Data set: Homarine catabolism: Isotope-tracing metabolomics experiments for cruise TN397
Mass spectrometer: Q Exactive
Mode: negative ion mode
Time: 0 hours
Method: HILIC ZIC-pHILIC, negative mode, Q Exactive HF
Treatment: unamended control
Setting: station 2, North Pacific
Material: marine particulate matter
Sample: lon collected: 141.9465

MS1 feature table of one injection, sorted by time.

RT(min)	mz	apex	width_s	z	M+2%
15.30	122.0349	3.0e5	8	-	-
15.30	96.0444	4.4e4	5	-	-
15.32	158.0465	5.7e4	17	-	-
15.33	61.0040	7.8e4	9	-	-
15.35	94.0036	5.6e4	22	-	-
15.36	195.9309	5.5e4	31	-	-
15.36	188.0574	4.6e4	48	-	-
15.39	76.9869	1.6e5	10	-	-
15.39	162.0778	5.4e4	67	-	-
15.39	94.0400	5.2e4	23	-	-
15.39	115.0292	5.1e4	22	-	-
15.39	225.0893	4.6e4	12	-	-
15.41	61.0175	3.9e5	4	-	-
15.41	171.1384	5.0e4	55	-	-
15.44	147.0304	5.9e4	15	-	-
15.47	92.0324	4.8e4	26	-	-
15.49	205.1595	5.5e4	33	-	-
15.49	143.0706	4.2e4	12	-	-
15.49	203.0935	4.2e4	29	-	-
15.49	148.0622	4.2e4	7	-	-
15.51	194.9304	1.0e5	42	-	-
15.57	122.0349	2.8e5	11	-	-
15.59	76.9869	2.6e5	3	-	-
15.59	100.0393	9.7e4	50	-	-
15.59	228.0889	4.6e4	72	-	-
15.66	122.0349	2.7e5	10	-	-
15.66	175.0242	2.0e5	11	-	-
15.66	174.0780	5.4e4	52	-	-
15.66	125.0712	4.3e4	20	-	-
15.66	196.0626	4.1e4	24	-	-
15.68	134.9810	1.3e5	24	-	-
15.68	132.0194	5.9e4	33	-	-
15.68	225.0893	4.8e4	28	-	-
15.68	117.0448	4.1e4	46	-	-
15.70	172.9574	4.5e4	20	-	-
15.73	61.0358	9.6e4	12	-	-
15.73	183.0672	4.8e4	15	-	-
15.73	215.0096	4.2e4	46	-	-
15.76	209.0088	6.1e4	6	-	-
15.76	150.9587	4.2e4	25	-	-
15.81	234.8722	8.1e4	19	-	-
15.82	236.8703	5.3e4	13	-	-
15.84	242.8729	5.7e4	23	-	-
15.85	240.8709	1.2e5	15	-	-
15.85	162.8928	4.8e4	17	-	-
15.89	238.8701	9.1e4	18	-	-
15.89	239.8714	5.9e4	15	-	-
15.90	237.8711	9.3e4	12	-	-
15.92	119.0354	4.3e4	11	-	-
15.93	122.0350	3.8e5	13	-	-
15.93	91.0210	2.1e5	51	-	-
15.93	94.0400	4.6e4	18	-	-
15.93	96.0445	4.3e4	27	-	-
15.95	85.0396	4.0e4	11	-	-
15.97	156.0560	4.5e4	58	-	-
16.00	119.0241	1.1e5	27	-	-
16.00	252.9212	4.9e4	22	-	-
16.01	121.0510	3.2e5	41	-	-
16.01	173.0827	1.0e5	18	-	-
16.01	140.0457	9.1e4	13	-	-
16.01	94.0036	7.2e4	13	-	-
16.01	158.0716	4.5e4	50	-	-
16.01	93.0447	4.2e4	19	-	-
16.03	76.9869	2.1e5	8	-	-
16.03	239.1057	4.1e4	15	-	-
16.04	135.9442	1.2e5	41	-	-
16.06	61.9968	4.1e5	6	-	-
16.06	61.0269	7.8e4	41	-	-
16.06	61.0361	6.9e4	9	-	-
16.06	172.9573	4.8e4	15	-	-
16.09	61.0020	1.9e5	7	-	-
16.09	179.0569	5.5e4	28	-	-
16.09	113.0234	4.2e4	10	-	-
16.14	99.9247	4.7e4	19	-	-
16.14	97.9721	4.3e4	11	-	-
16.17	61.0430	4.4e4	10	-	-
16.26	94.9920	4.1e4	29	-	-
16.29	225.0892	4.6e4	54	-	-
16.29	203.0934	4.2e4	6	-	-
16.31	142.0402	5.0e4	74	-	-
16.32	191.0570	5.1e4	14	-	-
16.32	117.0448	4.7e4	18	-	-
16.32	180.0774	4.4e4	11	-	-
16.32	115.0139	4.3e4	63	-	-
16.35	79.0290	5.4e4	69	-	-
16.37	228.0697	4.3e4	14	-	-
16.39	61.0043	9.4e4	9	-	-
16.39	121.0590	4.5e4	7	-	-
16.40	84.0444	4.3e4	13	-	-
16.42	93.0447	5.0e4	17	-	-
16.46	134.9810	1.8e5	50	-	-
16.48	61.0268	7.6e4	24	-	-
16.48	83.9930	4.3e4	19	-	-
16.52	213.0738	6.7e4	8	-	-
16.52	214.0811	5.6e4	4	-	-
16.56	122.0349	4.1e5	25	-	-
16.56	159.0669	2.3e5	38	-	-
16.56	121.0397	1.8e5	30	-	-
16.56	179.0569	5.6e4	19	-	-
16.56	107.0370	5.3e4	10	-	-
16.56	156.0559	4.2e4	7	-	-
16.56	207.0883	4.1e4	6	-	-
16.57	117.0448	5.5e4	6	-	-
16.59	208.9496	4.8e4	23	-	-
16.62	83.9930	4.1e4	8	-	-
16.62	214.0812	4.0e4	9	-	-
16.66	91.0210	2.0e5	54	-	-
16.66	61.0358	8.6e4	40	-	-
16.66	162.0778	5.6e4	22	-	-
16.66	61.0430	5.5e4	25	-	-
16.66	158.0715	5.4e4	22	-	-
16.66	200.0574	4.6e4	29	-	-
16.68	193.0727	5.5e4	29	-	-
16.68	154.0614	4.3e4	24	-	-
16.71	80.0107	4.3e4	11	-	-
16.79	66.0085	2.9e5	26	-	-
16.79	214.0803	6.3e4	25	-	-
16.79	143.0354	5.8e4	27	-	-
16.79	94.9632	5.4e4	37	-	-
16.80	93.0447	4.7e4	19	-	-
16.80	123.0303	4.4e4	10	-	-
16.82	61.0087	4.8e4	19	-	-
16.85	61.0053	7.3e4	9	-	-
16.85	93.0195	4.6e4	39	-	-
16.90	61.0175	2.8e5	6	-	-
16.93	150.9587	4.5e4	81	-	-
16.94	149.9619	5.0e4	10	-	-
16.97	61.0044	9.0e4	21	-	-
16.99	122.0350	3.8e5	13	-	-
16.99	61.0430	4.2e4	7	-	-
17.02	76.9902	4.0e5	137	-	-
17.03	117.9277	1.9e5	29	-	-
17.03	134.8937	1.6e5	18	-	-
17.03	136.8908	6.5e4	13	-	-
17.03	126.0187	4.2e4	11	-	-
17.05	194.9055	2.2e5	33	-	-
17.05	114.9330	8.7e4	22	-	-
17.05	118.9259	6.1e4	11	-	-
17.05	99.9247	6.0e4	12	-	-
17.08	94.0399	5.9e4	18	-	-
17.08	61.0367	5.0e4	6	-	-
17.10	61.0269	9.0e4	41	-	-
17.10	121.0591	4.9e4	47	-	-
17.10	199.0621	4.4e4	8	-	-
17.11	126.0299	7.2e4	29	-	-
17.11	141.0296	4.9e4	11	-	-
17.11	93.0003	4.8e4	198	-	-
17.11	203.0570	4.2e4	12	-	-
17.13	115.0058	4.3e4	32	-	-
17.13	93.0277	4.2e4	17	-	-
17.14	95.0240	4.4e5	9	-	-
17.14	120.0193	1.3e5	48	-	-
17.14	213.0886	6.2e4	6	-	-
17.14	68.0243	5.7e4	44	-	-
17.14	85.0032	4.3e4	26	-	-
17.16	202.0732	1.2e5	47	-	-
17.16	196.0625	7.1e4	29	-	-
17.16	135.0191	6.2e4	22	-	-
17.16	80.0243	5.3e4	37	-	-
17.16	180.0773	4.7e4	14	-	-
17.16	136.0143	4.5e4	8	-	-
17.16	232.0839	4.5e4	9	-	-
17.17	165.0187	1.5e5	10	-	-
17.17	210.0593	8.8e4	33	-	-
17.17	156.0559	7.1e4	8	-	-
17.17	147.0555	4.3e4	11	-	-
17.19	156.9425	4.9e4	12	-	-
17.19	61.0103	4.5e4	9	-	-
17.20	209.0089	3.4e5	10	1	-
17.22	119.0354	6.5e4	26	-	-
17.24	128.0344	9.4e4	16	-	-
17.24	230.1048	5.1e4	27	-	-
17.24	103.0291	4.3e4	19	-	-
17.25	157.0512	4.2e5	44	1	-
17.25	159.0669	3.5e5	45	-	-
17.25	65.9974	3.1e5	46	-	-
17.25	186.0780	2.4e5	47	-	-
17.25	149.0460	2.2e5	20	-	-
17.25	187.0621	2.1e5	19	-	-
17.25	144.0558	1.8e5	11	-	-
17.25	96.0556	1.8e5	49	-	-
17.25	146.0715	1.8e5	29	-	-
17.25	108.0557	1.6e5	30	-	-
17.25	172.0622	1.6e5	31	-	-
17.25	96.0080	1.4e5	61	-	-
17.25	119.0605	1.2e5	28	-	-
17.25	158.0465	1.2e5	17	-	-
17.25	173.0462	1.2e5	21	-	-
17.25	135.0303	1.1e5	29	-	-
17.25	188.0574	9.0e4	21	-	-
17.25	191.0934	8.5e4	8	-	-
17.25	183.0671	7.8e4	49	-	-
17.25	93.0447	7.3e4	19	-	-
17.25	148.0621	6.9e4	18	-	-
17.25	141.0007	6.8e4	25	-	-
17.25	158.0352	6.6e4	13	-	-
17.25	159.0304	6.1e4	46	-	-
17.25	213.0891	5.8e4	14	-	-
17.25	169.0513	5.7e4	47	-	-
17.25	141.0296	4.4e4	8	-	-
